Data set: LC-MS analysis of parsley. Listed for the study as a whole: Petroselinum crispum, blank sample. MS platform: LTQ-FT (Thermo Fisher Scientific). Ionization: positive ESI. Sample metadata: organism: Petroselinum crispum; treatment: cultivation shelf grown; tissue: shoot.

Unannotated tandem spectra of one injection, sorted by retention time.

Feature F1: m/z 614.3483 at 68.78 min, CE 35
263.231[21]; 279.290[16]; 345.202[29]; 430.300[16]; 434.982[15]; 449.422[18]; 464.477[27]; 480.278[24]; 500.333[20]; 503.279[27]
508.738[22]; 510.493[17]; 528.673[16]; 542.440[19]; 543.729[17]; 554.134[19]; 555.903[31]; 559.401[20]; 568.073[17]; 595.382[91]
596.417[100]; 605.049[21]

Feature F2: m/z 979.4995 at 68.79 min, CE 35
590.133[28]; 596.108[64]; 618.918[27]; 634.039[83]; 645.201[42]; 654.226[59]; 695.855[22]; 701.849[42]; 702.827[29]; 751.978[75]
830.648[100]; 842.975[25]; 860.450[28]; 873.066[69]; 892.918[41]; 893.783[45]; 902.762[33]; 917.122[28]; 940.899[33]; 942.079[28]
950.372[69]; 960.024[45]

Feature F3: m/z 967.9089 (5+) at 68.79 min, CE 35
712.517[14]; 810.010[15]; 836.440[13]; 872.726[18]; 945.833[11]; 946.810[10]; 949.639[44]; 950.567[18]; 951.202[14]; 1066.146[21]
1070.758[17]; 1098.531[8]; 1102.937[100]; 1104.016[9]; 1107.304[75]; 1207.453[7]; 1212.555[9]; 1235.770[7]; 1255.713[14]; 1261.193[25]
1261.825[8]; 1366.938[7]

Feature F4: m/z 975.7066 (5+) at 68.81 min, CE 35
633.923[24]; 654.072[23]; 752.218[39]; 880.597[41]; 884.751[21]; 893.710[44]; 957.284[28]; 959.703[21]; 1148.505[49]; 1184.172[43]
1184.881[21]; 1188.958[33]; 1190.021[94]; 1190.791[31]; 1213.862[29]; 1284.136[35]; 1304.305[27]; 1312.394[64]; 1313.187[100]; 1386.027[80]
1387.015[44]; 1479.263[64]

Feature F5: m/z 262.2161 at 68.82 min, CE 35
147.065[3]; 203.138[100]

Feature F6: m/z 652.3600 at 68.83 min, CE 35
271.114[95]; 272.135[100]; 359.195[3]; 385.353[3]; 403.224[3]; 404.251[6]; 433.527[4]; 434.186[6]; 476.258[7]; 502.069[7]
506.214[3]; 519.276[19]; 520.202[96]; 521.748[2]; 549.829[3]; 566.155[10]; 581.638[2]; 591.037[4]; 592.354[3]; 593.066[2]
633.467[7]; 634.290[11]

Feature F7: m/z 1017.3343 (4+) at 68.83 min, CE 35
308.325[28]; 335.258[29]; 358.139[25]; 531.489[20]; 586.409[17]; 705.553[19]; 707.572[26]; 710.565[21]; 836.601[50]; 854.513[96]
866.623[17]; 971.973[20]; 973.013[39]; 980.049[21]; 989.967[60]; 998.523[100]; 999.487[56]; 1000.640[37]; 1171.926[43]; 1197.997[62]
1243.889[21]; 1247.466[22]

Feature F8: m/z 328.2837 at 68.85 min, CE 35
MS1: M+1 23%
126.958[5]; 215.173[2]; 227.245[3]; 269.101[83]; 282.125[3]; 285.969[7]; 292.350[5]; 300.234[3]; 309.192[6]; 310.234[100]
311.126[3]

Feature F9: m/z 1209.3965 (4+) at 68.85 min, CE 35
1036.461[6]; 1055.490[9]; 1102.968[13]; 1164.548[14]; 1252.692[8]; 1256.076[7]; 1261.759[28]; 1262.822[10]; 1332.485[12]; 1356.166[16]
1382.521[9]; 1386.121[7]; 1388.302[16]; 1394.077[32]; 1415.952[7]; 1427.765[25]; 1443.263[8]; 1470.683[13]; 1471.484[7]; 1476.688[100]
1477.711[7]; 1766.530[6]

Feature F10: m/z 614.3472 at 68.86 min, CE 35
308.958[16]; 315.178[13]; 340.286[12]; 399.130[19]; 406.270[20]; 427.489[17]; 431.496[18]; 443.180[12]; 451.651[25]; 514.557[13]
529.435[13]; 538.295[18]; 554.833[14]; 555.595[12]; 567.435[15]; 571.434[19]; 577.512[22]; 579.503[21]; 595.724[100]; 596.551[50]
600.796[18]; 601.762[15]

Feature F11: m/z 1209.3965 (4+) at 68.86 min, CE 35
582.554[33]; 665.917[19]; 727.830[13]; 785.422[15]; 855.665[16]; 866.406[27]; 917.403[51]; 1028.639[14]; 1043.541[15]; 1046.750[87]
1052.359[21]; 1079.327[24]; 1087.742[37]; 1173.818[33]; 1190.619[62]; 1229.923[45]; 1252.849[19]; 1391.978[100]; 1463.936[37]; 1743.547[27]

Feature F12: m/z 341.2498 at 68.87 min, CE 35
121.103[4]; 135.122[3]; 149.167[2]; 161.065[2]; 247.290[4]; 323.274[100]

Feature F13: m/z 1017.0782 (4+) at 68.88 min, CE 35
765.952[40]; 778.108[32]; 855.437[36]; 869.792[29]; 879.098[45]; 953.195[34]; 970.809[61]; 976.427[30]; 982.960[19]; 998.733[32]
999.614[44]; 1055.014[22]; 1063.604[45]; 1064.438[29]; 1155.306[100]; 1156.138[20]; 1183.386[38]; 1200.310[25]; 1209.815[37]; 1255.281[25]
1269.062[55]; 1436.104[25]

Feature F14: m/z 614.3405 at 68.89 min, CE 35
344.855[12]; 353.121[21]; 395.379[11]; 399.039[15]; 418.145[14]; 434.298[21]; 464.558[22]; 479.940[15]; 510.748[16]; 514.857[22]
521.480[12]; 541.588[11]; 552.265[12]; 554.472[10]; 555.569[18]; 567.508[18]; 570.322[19]; 578.342[11]; 582.777[12]; 595.509[100]
596.485[50]; 597.295[37]

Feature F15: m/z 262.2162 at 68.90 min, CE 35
203.135[100]

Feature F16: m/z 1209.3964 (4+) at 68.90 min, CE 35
584.488[10]; 618.366[10]; 636.026[9]; 645.214[11]; 875.730[8]; 1135.557[7]; 1164.148[24]; 1166.585[12]; 1192.130[8]; 1192.734[8]
1249.876[9]; 1250.512[9]; 1262.284[48]; 1291.118[13]; 1293.472[9]; 1356.017[27]; 1427.566[10]; 1465.107[15]; 1470.721[60]; 1476.894[100]
1757.372[22]; 1851.764[9]

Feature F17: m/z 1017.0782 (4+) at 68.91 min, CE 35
308.281[16]; 317.497[17]; 691.201[15]; 692.122[10]; 703.378[12]; 709.316[11]; 777.828[21]; 791.854[15]; 819.717[15]; 836.338[19]
854.216[15]; 869.575[18]; 973.387[28]; 975.418[9]; 978.691[10]; 990.016[32]; 994.664[15]; 998.549[100]; 1155.792[40]; 1183.700[36]
1230.384[11]; 1255.409[23]

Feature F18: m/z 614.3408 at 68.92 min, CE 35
301.084[21]; 321.136[26]; 336.235[34]; 395.270[38]; 409.466[28]; 415.351[32]; 425.383[30]; 429.070[31]; 495.219[29]; 533.167[35]
552.643[21]; 566.167[49]; 567.793[30]; 572.702[29]; 578.432[31]; 580.888[51]; 583.566[22]; 589.729[33]; 595.427[88]; 596.331[100]
597.551[45]; 604.742[53]

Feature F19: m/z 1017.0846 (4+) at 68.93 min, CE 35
611.315[23]; 646.792[19]; 689.573[31]; 707.506[23]; 774.875[18]; 799.819[19]; 836.609[25]; 837.539[76]; 850.753[60]; 854.377[100]
894.191[30]; 970.426[42]; 972.884[35]; 976.773[21]; 998.127[42]; 998.823[40]; 1063.552[30]; 1113.496[35]; 1155.816[41]; 1157.909[23]
1191.800[25]; 1202.414[32]

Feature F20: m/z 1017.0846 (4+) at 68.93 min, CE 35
765.592[72]; 766.208[34]; 815.625[23]; 836.754[67]; 855.339[23]; 878.640[57]; 879.599[45]; 908.305[60]; 937.803[37]; 942.717[35]
970.646[82]; 973.390[30]; 981.738[28]; 997.082[70]; 999.491[26]; 1063.705[100]; 1076.811[45]; 1126.165[37]; 1155.536[81]; 1183.495[57]
1212.097[83]; 1268.578[44]

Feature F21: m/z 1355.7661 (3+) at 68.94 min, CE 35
570.532[5]; 1155.087[12]; 1183.258[8]; 1198.349[100]; 1199.152[6]; 1218.979[10]; 1232.018[25]; 1247.530[53]; 1297.134[7]; 1304.017[13]
1338.232[9]; 1404.068[9]; 1460.284[11]; 1461.160[5]; 1534.140[7]; 1554.725[5]; 1591.333[14]; 1648.128[25]; 1787.996[6]; 1796.662[50]
1797.352[89]; 1847.343[9]

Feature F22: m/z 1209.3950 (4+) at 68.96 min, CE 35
612.267[24]; 623.436[23]; 689.725[24]; 718.479[30]; 785.422[24]; 884.422[100]; 899.477[12]; 917.612[8]; 1025.444[21]; 1063.641[34]
1153.047[11]; 1166.087[33]; 1190.900[34]; 1191.831[21]; 1209.402[38]

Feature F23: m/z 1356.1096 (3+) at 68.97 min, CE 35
570.643[8]; 1183.695[9]; 1198.393[100]; 1232.266[39]; 1247.244[26]; 1247.951[47]; 1269.828[6]; 1303.409[8]; 1304.248[11]; 1404.266[25]
1460.603[11]; 1461.424[6]; 1534.135[8]; 1554.954[9]; 1591.432[9]; 1647.826[6]; 1648.735[21]; 1788.618[9]; 1797.008[95]; 1797.731[51]
1847.197[6]; 1847.927[11]

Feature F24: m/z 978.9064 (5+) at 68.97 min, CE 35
634.023[42]; 751.294[60]; 752.290[65]; 816.336[70]; 872.850[51]; 945.716[50]; 959.035[44]; 960.471[41]; 1073.300[85]; 1109.858[54]
1156.079[54]; 1182.064[52]; 1188.939[61]; 1190.032[41]; 1191.778[100]; 1320.272[87]; 1320.876[87]; 1393.716[65]; 1394.761[100]; 1486.756[82]
1487.385[43]; 1488.201[68]

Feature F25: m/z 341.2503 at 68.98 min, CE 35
121.098[3]; 135.091[5]; 149.144[3]; 161.113[2]; 231.057[2]; 245.214[2]; 299.279[3]; 305.172[2]; 323.263[100]

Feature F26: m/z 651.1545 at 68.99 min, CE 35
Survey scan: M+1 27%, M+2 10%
271.081[100]; 272.189[17]; 403.131[2]; 433.191[6]; 475.262[3]; 519.180[60]; 520.211[15]; 565.246[6]; 633.326[2]; 634.504[2]

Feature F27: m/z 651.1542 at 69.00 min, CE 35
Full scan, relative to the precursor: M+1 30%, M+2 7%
271.082[100]; 433.128[4]; 475.171[4]; 519.181[59]; 565.195[6]; 632.715[3]; 633.511[2]

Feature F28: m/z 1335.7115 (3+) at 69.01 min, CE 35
607.426[52]; 621.820[14]; 681.335[28]; 701.340[50]; 717.191[21]; 965.601[9]; 1056.542[81]; 1072.667[39]; 1141.732[12]; 1183.463[53]
1217.882[27]; 1266.594[36]; 1279.050[18]; 1293.472[28]; 1298.791[98]; 1305.495[12]; 1369.612[67]; 1475.303[100]; 1617.610[17]; 1631.562[50]
1739.059[45]; 1791.282[69]

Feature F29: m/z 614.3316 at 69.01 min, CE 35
212.163[14]; 423.374[17]; 432.306[12]; 444.458[15]; 449.127[18]; 463.378[30]; 467.068[20]; 492.470[13]; 502.404[14]; 531.680[23]
534.061[12]; 538.170[14]; 539.461[13]; 553.568[15]; 569.942[39]; 575.290[14]; 577.615[24]; 578.663[31]; 584.176[19]; 587.477[14]
595.486[87]; 596.245[100]

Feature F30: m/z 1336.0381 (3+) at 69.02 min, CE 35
379.487[27]; 625.354[21]; 730.451[30]; 829.107[32]; 906.663[12]; 919.393[17]; 991.555[13]; 1080.250[61]; 1124.533[27]; 1168.459[25]
1173.030[30]; 1248.320[23]; 1291.501[24]; 1370.496[17]; 1419.029[88]; 1453.997[50]; 1475.760[100]; 1508.548[9]; 1608.281[51]; 1617.050[51]
1617.663[23]; 1875.018[19]

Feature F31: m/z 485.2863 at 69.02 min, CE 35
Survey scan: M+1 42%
184.050[9]; 299.177[7]; 313.384[9]; 315.357[12]; 327.164[15]; 355.188[12]; 360.002[9]; 381.044[12]; 382.751[14]; 384.972[10]
403.372[10]; 415.055[8]; 424.024[13]; 425.201[17]; 430.413[8]; 439.448[22]; 444.482[12]; 448.962[23]; 457.104[13]; 463.485[10]
467.133[100]; 467.949[19]

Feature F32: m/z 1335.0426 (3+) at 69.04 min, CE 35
712.504[27]; 1035.890[29]; 1043.870[26]; 1187.343[8]; 1208.318[46]; 1243.872[60]; 1264.942[13]; 1279.540[20]; 1289.251[22]; 1292.035[46]
1308.206[18]; 1311.653[19]; 1313.668[23]; 1475.767[19]; 1476.480[48]; 1559.559[55]; 1560.264[43]; 1561.878[9]; 1596.772[26]; 1608.938[100]
1616.765[61]; 1617.794[37]

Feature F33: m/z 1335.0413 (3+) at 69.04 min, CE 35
606.497[18]; 826.947[5]; 842.554[10]; 927.521[9]; 956.312[15]; 1039.274[7]; 1058.808[11]; 1127.665[40]; 1167.579[26]; 1181.541[5]
1239.655[6]; 1246.318[19]; 1260.708[9]; 1291.382[5]; 1369.674[28]; 1475.455[11]; 1476.171[100]; 1608.537[97]; 1617.490[88]; 1623.138[5]
1739.031[20]; 1757.973[13]

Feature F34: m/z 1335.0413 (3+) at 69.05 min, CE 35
700.523[16]; 846.339[55]; 868.480[24]; 894.818[67]; 1122.144[13]; 1156.398[89]; 1195.274[10]; 1226.847[30]; 1270.163[66]; 1273.541[9]
1317.178[100]; 1318.966[43]; 1321.745[10]; 1431.736[29]; 1748.380[48]; 1758.983[16]

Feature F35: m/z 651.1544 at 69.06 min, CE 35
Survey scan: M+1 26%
271.079[100]; 403.284[2]; 433.141[5]; 475.246[4]; 519.140[70]; 565.112[6]; 633.184[6]

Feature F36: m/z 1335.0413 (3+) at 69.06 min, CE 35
1127.909[27]; 1167.506[13]; 1168.603[46]; 1243.670[36]; 1266.670[32]; 1285.308[23]; 1296.342[20]; 1370.146[42]; 1371.028[15]; 1418.794[14]
1419.653[54]; 1432.371[17]; 1475.662[100]; 1476.590[43]; 1568.911[23]; 1599.926[16]; 1608.857[30]; 1617.380[43]; 1618.212[20]; 1692.679[18]
1749.149[49]; 1997.158[19]

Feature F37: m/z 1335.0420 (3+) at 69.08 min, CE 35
1036.719[65]; 1237.071[100]; 1257.307[100]; 1278.823[60]; 1290.436[36]; 1317.277[34]; 1419.223[25]; 1608.518[52]

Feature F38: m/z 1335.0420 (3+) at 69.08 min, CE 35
616.905[23]; 624.279[15]; 625.323[16]; 1036.347[28]; 1073.235[39]; 1079.141[26]; 1128.195[14]; 1165.838[15]; 1230.652[14]; 1267.376[28]
1370.049[100]; 1371.292[21]; 1419.693[47]; 1475.347[28]; 1476.288[92]; 1569.506[20]; 1608.425[38]; 1609.157[50]; 1617.357[98]; 1618.390[48]
1748.339[18]; 1947.837[35]

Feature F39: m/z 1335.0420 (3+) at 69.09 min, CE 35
1010.662[13]; 1173.004[9]; 1298.713[32]; 1314.075[100]; 1316.188[25]; 1354.964[12]

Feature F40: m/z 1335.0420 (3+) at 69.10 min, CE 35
493.252[6]; 941.568[8]; 1054.486[8]; 1073.065[18]; 1089.745[10]; 1214.870[16]; 1267.642[12]; 1290.962[6]; 1294.770[8]; 1296.820[12]
1307.086[11]; 1370.154[27]; 1419.676[62]; 1420.363[21]; 1476.158[29]; 1476.956[27]; 1477.706[11]; 1509.511[12]; 1609.178[26]; 1617.493[23]
1618.120[100]; 1683.782[17]

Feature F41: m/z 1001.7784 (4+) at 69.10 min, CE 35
509.186[23]; 693.425[24]; 770.922[15]; 840.533[62]; 864.519[14]; 913.030[12]; 913.720[32]; 923.000[19]; 946.315[15]; 983.466[42]
984.294[15]; 1078.645[92]; 1080.274[87]; 1080.954[34]; 1127.613[47]; 1129.891[46]; 1165.921[68]; 1166.797[17]; 1186.390[12]; 1214.886[100]
1369.747[41]; 1370.504[14]

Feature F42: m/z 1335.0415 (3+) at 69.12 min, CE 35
770.979[15]; 1036.259[10]; 1037.203[11]; 1073.379[9]; 1080.722[11]; 1122.107[13]; 1168.572[8]; 1216.171[13]; 1315.399[17]; 1369.679[13]
1370.465[35]; 1371.454[9]; 1419.428[37]; 1476.287[100]; 1477.005[28]; 1477.782[9]; 1608.165[18]; 1609.349[16]; 1617.809[61]; 1618.464[47]
1619.157[14]; 1748.587[9]

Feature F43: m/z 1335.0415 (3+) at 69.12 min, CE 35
1019.375[62]; 1051.496[26]; 1149.396[69]; 1186.129[38]; 1259.866[100]; 1650.048[16]; 1989.955[37]

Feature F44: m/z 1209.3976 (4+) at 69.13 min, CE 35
491.354[15]; 531.566[35]; 587.084[55]; 661.376[27]; 703.779[52]; 753.531[62]; 866.661[50]; 885.531[30]; 989.385[35]; 1001.781[69]
1021.828[31]; 1047.513[16]; 1071.017[64]; 1124.339[62]; 1129.914[70]; 1151.500[23]; 1156.731[100]; 1165.696[89]; 1173.987[48]; 1181.565[15]

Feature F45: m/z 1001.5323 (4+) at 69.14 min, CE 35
658.480[16]; 745.227[12]; 771.336[23]; 792.958[16]; 808.045[15]; 839.484[14]; 840.635[14]; 864.527[25]; 874.385[13]; 913.389[22]
965.397[18]; 974.758[13]; 983.502[47]; 984.520[26]; 1078.682[100]; 1080.167[54]; 1127.176[14]; 1129.626[42]; 1130.235[20]; 1165.743[72]
1186.197[22]; 1214.692[79]

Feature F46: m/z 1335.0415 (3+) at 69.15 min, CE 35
509.031[15]; 606.727[14]; 1056.616[20]; 1118.902[13]; 1167.452[14]; 1215.698[21]; 1261.699[13]; 1315.166[13]; 1369.682[14]; 1370.869[30]
1420.977[27]; 1475.508[20]; 1477.077[100]; 1478.027[21]; 1570.241[17]; 1609.137[25]; 1610.096[13]; 1617.877[44]; 1618.898[86]; 1619.820[13]
1740.189[16]; 1846.668[12]

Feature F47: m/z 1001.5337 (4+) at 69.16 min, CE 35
509.179[15]; 671.607[10]; 685.518[10]; 693.353[10]; 709.259[11]; 770.094[11]; 801.214[12]; 839.578[25]; 855.761[14]; 922.746[36]
923.556[18]; 983.655[37]; 999.047[10]; 1078.602[37]; 1080.426[100]; 1127.730[18]; 1165.760[56]; 1186.331[30]; 1215.003[18]; 1215.605[12]
1264.244[18]; 1369.335[20]

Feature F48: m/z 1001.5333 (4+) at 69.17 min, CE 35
509.307[28]; 693.477[36]; 771.218[30]; 822.349[13]; 839.815[31]; 840.551[57]; 913.752[30]; 915.563[14]; 983.242[17]; 984.441[20]
1078.562[61]; 1079.244[33]; 1080.430[56]; 1127.652[38]; 1129.694[45]; 1130.297[21]; 1166.088[81]; 1167.355[15]; 1215.082[100]; 1215.834[23]
1274.004[14]; 1369.713[24]

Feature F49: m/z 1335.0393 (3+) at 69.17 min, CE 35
607.042[26]; 771.470[15]; 913.800[23]; 1079.532[22]; 1215.698[28]; 1217.123[33]; 1274.557[24]; 1281.486[21]; 1315.631[22]; 1370.056[35]
1370.949[23]; 1419.540[31]; 1420.491[63]; 1431.067[16]; 1476.741[100]; 1560.950[18]; 1575.843[14]; 1609.443[64]; 1616.886[15]; 1617.815[29]
1618.792[60]; 1692.122[15]

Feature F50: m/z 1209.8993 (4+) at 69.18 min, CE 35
654.024[14]; 884.701[61]; 885.635[28]; 1027.701[68]; 1029.721[15]; 1036.654[43]; 1047.571[26]; 1058.117[19]; 1087.055[10]; 1127.348[36]
1142.398[41]; 1171.422[100]; 1173.542[16]; 1191.376[63]; 1192.073[30]; 1255.727[21]; 1261.774[75]; 1358.056[48]; 1447.841[25]; 1470.529[24]
1756.413[9]; 1856.130[16]

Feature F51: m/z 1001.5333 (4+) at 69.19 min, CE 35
437.612[41]; 521.061[39]; 535.593[49]; 569.499[76]; 579.502[43]; 681.075[41]; 762.424[39]; 807.469[62]; 811.578[51]; 821.932[100]
894.944[86]; 929.133[82]; 935.829[49]; 954.881[52]; 965.612[87]; 983.869[66]; 1080.616[50]; 1155.348[82]; 1159.219[57]; 1214.857[41]
1687.232[49]; 1812.637[46]

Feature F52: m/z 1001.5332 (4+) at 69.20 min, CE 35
440.335[24]; 469.470[23]; 509.263[20]; 515.393[39]; 537.243[27]; 692.133[39]; 745.438[36]; 803.720[48]; 816.884[100]; 821.389[41]
839.739[26]; 854.722[41]; 868.317[26]; 910.051[63]; 913.371[48]; 930.183[37]; 982.709[21]; 1078.503[31]; 1080.087[35]; 1133.983[34]
1264.451[54]; 1285.708[41]

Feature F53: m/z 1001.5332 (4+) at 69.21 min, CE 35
491.131[8]; 509.119[8]; 624.274[11]; 693.553[33]; 770.895[15]; 840.477[67]; 855.399[9]; 913.959[20]; 914.834[10]; 946.659[10]
1079.032[72]; 1080.498[49]; 1081.181[26]; 1127.863[29]; 1129.356[10]; 1130.120[36]; 1166.311[100]; 1186.694[16]; 1215.260[77]; 1216.337[11]
1369.453[12]; 1370.499[25]

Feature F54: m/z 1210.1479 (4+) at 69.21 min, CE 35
588.468[44]; 644.791[34]; 798.586[25]; 825.106[43]; 884.775[38]; 1022.164[62]; 1036.393[61]; 1047.388[97]; 1048.015[23]; 1086.038[38]
1096.373[24]; 1167.213[48]; 1188.531[26]; 1191.488[28]; 1261.361[100]; 1284.405[49]; 1450.944[44]; 1452.078[34]; 1464.412[75]; 1507.901[65]
1531.951[76]; 1596.133[31]

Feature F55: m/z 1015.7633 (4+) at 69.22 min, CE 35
806.502[23]; 815.268[27]; 816.301[23]; 844.192[20]; 900.688[37]; 913.540[40]; 949.825[40]; 950.725[39]; 981.699[34]; 986.127[46]
997.464[20]; 998.393[20]; 999.631[38]; 1080.391[92]; 1081.368[36]; 1129.619[30]; 1130.370[56]; 1214.965[100]; 1215.832[39]; 1369.604[63]
1370.478[38]; 1396.536[29]

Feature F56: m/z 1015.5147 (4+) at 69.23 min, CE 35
815.203[23]; 816.469[23]; 859.647[52]; 900.711[58]; 950.027[39]; 950.736[41]; 970.576[34]; 981.707[52]; 986.046[56]; 997.815[22]
998.896[28]; 999.740[29]; 1080.218[49]; 1080.881[90]; 1130.070[76]; 1130.866[30]; 1186.729[36]; 1214.750[51]; 1215.633[76]; 1369.994[100]
1396.202[26]; 1397.130[26]

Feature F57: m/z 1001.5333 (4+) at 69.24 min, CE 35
693.474[39]; 771.311[16]; 822.471[12]; 840.418[68]; 913.763[32]; 914.662[17]; 946.818[19]; 984.467[24]; 1078.537[39]; 1079.149[15]
1080.431[81]; 1081.252[35]; 1127.803[40]; 1130.030[42]; 1130.739[37]; 1166.249[100]; 1167.544[20]; 1168.575[15]; 1186.690[22]; 1215.259[69]
1216.252[13]; 1370.175[32]

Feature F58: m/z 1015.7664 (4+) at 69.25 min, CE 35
806.246[18]; 844.296[19]; 897.735[18]; 900.610[42]; 901.661[17]; 913.780[35]; 950.065[53]; 950.768[21]; 970.880[18]; 981.704[17]
986.099[23]; 990.135[21]; 998.323[18]; 999.835[29]; 1080.678[100]; 1129.955[65]; 1130.950[22]; 1214.718[24]; 1215.517[74]; 1264.786[17]
1369.700[50]; 1370.644[31]

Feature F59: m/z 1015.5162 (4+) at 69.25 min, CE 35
806.426[30]; 815.099[30]; 816.228[31]; 900.250[57]; 913.731[45]; 949.763[54]; 950.552[72]; 970.573[33]; 981.424[41]; 985.996[33]
998.088[29]; 999.649[36]; 1080.374[98]; 1081.153[32]; 1129.928[100]; 1130.877[44]; 1214.535[52]; 1215.352[92]; 1264.617[28]; 1369.558[91]
1370.402[49]; 1396.492[26]

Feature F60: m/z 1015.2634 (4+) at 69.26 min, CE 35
843.911[23]; 859.447[47]; 896.769[17]; 900.443[51]; 913.427[25]; 948.449[26]; 950.388[52]; 970.603[33]; 981.471[23]; 998.070[25]
999.221[34]; 1080.151[79]; 1080.925[35]; 1107.666[30]; 1129.991[90]; 1186.316[18]; 1209.059[22]; 1214.926[100]; 1215.761[20]; 1264.973[25]
1369.556[63]; 1370.480[30]
